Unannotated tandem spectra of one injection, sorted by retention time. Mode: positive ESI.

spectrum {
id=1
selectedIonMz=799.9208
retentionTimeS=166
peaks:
184.0702; 18
581.2432; 23
637.2693; 35
637.3091; 57
656.2874; 32
659.2805; 100
740.2771; 22
763.5289; 18
791.4103; 69
799.9180; 76
}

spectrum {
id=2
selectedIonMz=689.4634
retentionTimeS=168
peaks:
184.0736; 14
185.0785; 4
495.1583; 5
495.1791; 2
553.2759; 3
629.2429; 31
637.2887; 3
654.3093; 3
672.3370; 30
689.4565; 100
}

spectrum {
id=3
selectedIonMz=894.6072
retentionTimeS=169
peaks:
151.0962; 34
184.0738; 5
347.3161; 48
364.3411; 100
531.2718; 18
548.2979; 5
835.4705; 5
876.5528; 6
}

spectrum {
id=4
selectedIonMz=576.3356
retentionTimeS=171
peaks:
119.0856; 31
133.0649; 5
184.0733; 8
263.1255; 9
397.1994; 14
411.1804; 5
517.2656; 10
531.2722; 100
559.2569; 5
576.3350; 74
}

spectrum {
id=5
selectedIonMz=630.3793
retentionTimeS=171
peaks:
100.1121; 11
119.0844; 10
133.0667; 4
263.1328; 3
307.1202; 3
397.2035; 6
411.1810; 3
531.2739; 56
630.3746; 100
}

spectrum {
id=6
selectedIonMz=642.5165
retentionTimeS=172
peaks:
89.0608; 2
343.3216; 3
415.2507; 4
522.3632; 2
522.3833; 3
539.2679; 3
625.2610; 2
625.4814; 14
625.5161; 2
642.5131; 100
}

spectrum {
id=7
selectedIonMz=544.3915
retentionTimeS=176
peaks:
104.1089; 8
161.0266; 2
184.0787; 5
345.1601; 5
441.2953; 3
484.1205; 4
485.3228; 35
509.3315; 9
527.3279; 2
544.3948; 100
}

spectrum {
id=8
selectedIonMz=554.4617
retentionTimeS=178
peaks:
207.0312; 8
223.0623; 26
266.9987; 20
281.0516; 20
355.0685; 58
371.1020; 100
420.1910; 6
537.1523; 10
537.4408; 16
554.4620; 48
}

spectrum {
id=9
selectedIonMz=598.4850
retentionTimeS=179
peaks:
59.0636; 16
455.1401; 11
456.1429; 22
537.2789; 7
538.2864; 41
539.2297; 6
580.4219; 7
581.4552; 31
581.4743; 8
598.4886; 100
}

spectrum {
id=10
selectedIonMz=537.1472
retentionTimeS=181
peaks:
135.0606; 13
269.1348; 67
281.0503; 14
287.1446; 12
355.0590; 14
371.1024; 20
372.9526; 12
403.2079; 100
481.1562; 17
537.1520; 21
}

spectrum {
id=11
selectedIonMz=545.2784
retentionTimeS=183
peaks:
165.0307; 5
183.0414; 18
229.0021; 37
379.1081; 13
425.2518; 8
435.1678; 100
545.2786; 38
}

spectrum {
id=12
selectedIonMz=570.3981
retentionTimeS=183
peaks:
371.2278; 9
377.3390; 100
383.3313; 8
401.3398; 4
517.3510; 8
517.3658; 9
553.3454; 8
553.3649; 11
553.4286; 11
}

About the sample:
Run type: pooled QC
Method: reversed phase LC-QTOF
Study: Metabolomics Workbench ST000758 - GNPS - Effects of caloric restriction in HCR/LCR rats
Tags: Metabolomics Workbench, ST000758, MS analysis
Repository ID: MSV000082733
